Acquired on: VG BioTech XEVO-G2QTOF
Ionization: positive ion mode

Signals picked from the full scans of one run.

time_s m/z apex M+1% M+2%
504 186.983 3.0e2 - -
504 449.106 2.7e2 - -
504 90.501 1.8e2 - -
504 141.988 1.2e2 - -
504 224.162 1.7e2 - -
504 91.502 2.3e2 - -
504 190.959 1.8e2 - -
505 279.230 3.3e2 - -
505 163.041 2.1e2 - -
505 156.991 1.6e2 - -
505 295.224 1.7e2 - -
505 102.033 1.2e2 - -
505 186.980 1.8e2 - -
505 511.196 1.3e2 - -
506 131.532 1.5e2 - -
506 186.956 1.4e2 - -
506 223.990 1.6e2 - -
506 140.999 1.1e2 - -
506 648.212 2.0e2 - -
506 224.166 1.3e2 - -
506 153.124 1.2e2 - -
507 648.226 1.2e2 - -
507 253.217 1.9e2 - -
507 147.929 1.4e2 - -
507 91.507 1.5e2 - -
507 153.126 1.5e2 - -
508 139.984 2.2e2 - -
508 188.957 1.3e2 - -
508 281.249 3.1e2 - -
508 227.201 1.3e2 - -
508 335.206 1.2e2 - -
508 147.075 1.2e2 - -
508 190.954 1.6e2 - -
508 154.987 1.2e2 - -
510 149.930 1.9e2 - -
510 147.934 1.5e2 - -
510 130.048 1.4e2 - -
510 342.302 1.3e2 - -
510 112.517 1.3e2 - -
510 142.989 1.2e2 - -
511 355.104 1.3e2 - -
511 147.929 1.6e2 - -
511 160.981 1.3e2 - -
511 186.960 1.2e2 - -
511 163.041 2.8e2 - -
511 110.018 2.5e2 - -
511 81.518 1.4e2 - -
511 91.504 1.6e2 - -
512 186.982 2.4e2 - -
512 518.329 1.9e2 - -
512 149.927 1.4e2 - -
512 281.253 2.2e2 - -
512 102.036 1.5e2 - -
513 223.988 2.0e2 - -
513 213.186 1.3e2 - -
513 153.127 1.3e2 - -
513 160.096 1.2e2 - -
513 342.306 1.6e2 - -
513 186.955 1.3e2 - -
513 91.499 1.2e2 - -
513 184.983 4.0e2 - -
513 171.148 1.6e2 - -
513 182.962 1.5e2 - -
513 130.050 2.2e2 - -
513 297.241 2.0e2 - -
514 564.401 2.0e2 44 -
514 158.960 3.4e2 - -
514 112.517 1.9e2 - -
514 195.993 1.6e2 - -
514 113.015 2.5e2 - -
514 140.991 1.4e2 - -
515 227.196 1.3e2 - -
515 167.998 1.2e2 - -
515 281.240 1.4e2 - -
515 186.979 2.6e2 - -
516 131.534 1.6e2 - -
516 353.270 1.3e2 - -
516 142.985 1.1e2 - -
516 297.235 2.4e2 - -
516 224.160 2.0e2 - -
516 648.215 1.5e2 - -
516 116.070 1.1e2 - -
517 112.518 2.2e2 - -
517 293.212 2.0e2 - -
517 141.984 1.9e2 - -
517 130.963 1.1e2 - -
517 342.300 1.7e2 - -
517 141.981 1.6e2 - -
518 449.103 1.1e2 - -
518 199.166 1.6e2 - -
518 279.231 3.9e2 - -
518 142.125 1.1e2 - -
518 297.247 1.8e2 - -
519 225.189 1.5e2 - -
519 213.180 1.5e2 - -
519 224.169 1.3e2 - -
519 94.044 1.3e2 - -
519 85.075 1.2e2 - -
520 153.128 1.5e2 - -
520 182.964 1.4e2 - -
521 195.993 1.8e2 - -
521 199.170 1.7e2 - -
521 89.508 1.2e2 - -
521 140.992 2.1e2 - -
521 141.980 2.0e2 - -
521 279.241 1.4e2 - -
521 281.256 1.8e2 - -
521 342.301 1.3e2 - -
521 176.095 1.2e2 - -
521 131.531 1.2e2 - -
521 147.935 1.1e2 - -
522 110.017 2.8e2 - -
522 147.931 2.4e2 - -
522 153.125 1.3e2 - -
522 91.502 2.3e2 - -
522 190.958 2.0e2 - -
522 148.058 1.5e2 - -
523 148.063 1.9e2 - -
523 295.228 1.6e2 - -
523 190.955 1.3e2 - -
523 142.990 1.2e2 - -
524 130.048 1.5e2 - -
524 113.016 3.0e2 - -
524 224.166 1.6e2 - -
524 110.018 3.7e2 - -
524 158.961 2.8e2 - -
524 188.953 1.2e2 - -
525 102.034 1.2e2 - -
525 91.502 1.4e2 - -
525 195.990 1.2e2 - -
526 279.228 2.3e2 - -
526 141.984 2.1e2 - -
527 279.229 3.4e2 - -
527 91.504 2.1e2 - -
527 449.103 1.5e2 - -
527 190.956 1.7e2 - -
527 112.523 1.1e2 - -
527 110.020 2.8e2 - -
527 148.062 1.3e2 - -
527 102.032 1.3e2 - -
528 335.205 2.0e2 - -
528 297.239 1.9e2 - -
528 101.071 2.4e2 - -
528 94.046 1.4e2 - -
528 149.929 1.7e2 - -
529 113.015 2.9e2 - -
529 648.207 1.9e2 - -
529 141.983 3.0e2 - -
529 130.049 1.9e2 - -
529 329.258 1.2e2 - -
529 224.158 2.1e2 - -
531 140.996 2.5e2 - -
531 335.193 2.2e2 - -
531 151.035 1.4e2 - -
531 91.508 1.2e2 - -
531 149.931 2.4e2 - -
532 171.147 1.3e2 - -
532 223.986 1.8e2 - -
532 112.517 2.6e2 - -
532 153.130 1.8e2 - -
532 130.053 1.3e2 - -
532 284.911 1.3e2 - -
532 148.059 1.2e2 - -
532 102.032 1.2e2 - -
532 224.165 2.2e2 - -
532 297.240 2.7e2 - -
533 281.245 2.2e2 - -
533 279.239 2.4e2 - -
533 449.108 1.5e2 - -
534 158.964 1.8e2 - -
534 335.198 1.5e2 - -
534 223.993 1.4e2 - -
534 171.151 1.8e2 - -
534 131.532 1.7e2 - -
534 182.962 1.4e2 - -
534 158.955 1.4e2 - -
535 281.259 1.6e2 - -
535 165.983 1.4e2 - -
535 335.209 1.6e2 - -
536 139.982 1.8e2 - -
536 102.032 1.5e2 - -
536 112.519 2.3e2 - -
536 188.957 1.5e2 - -
536 195.993 1.3e2 - -
536 113.013 1.2e2 - -
537 139.988 4.4e2 - -
537 186.983 2.7e2 - -
537 158.958 1.6e2 - -
537 281.254 1.5e2 - -
537 223.988 1.5e2 - -
537 176.090 1.3e2 - -
537 94.046 1.2e2 - -
537 163.038 3.9e2 - -
537 148.061 1.8e2 - -
538 143.957 1.5e2 - -
538 449.107 1.4e2 - -
538 90.510 1.3e2 - -
538 110.019 2.6e2 - -
539 163.041 3.5e2 - -
539 130.049 1.8e2 16 -
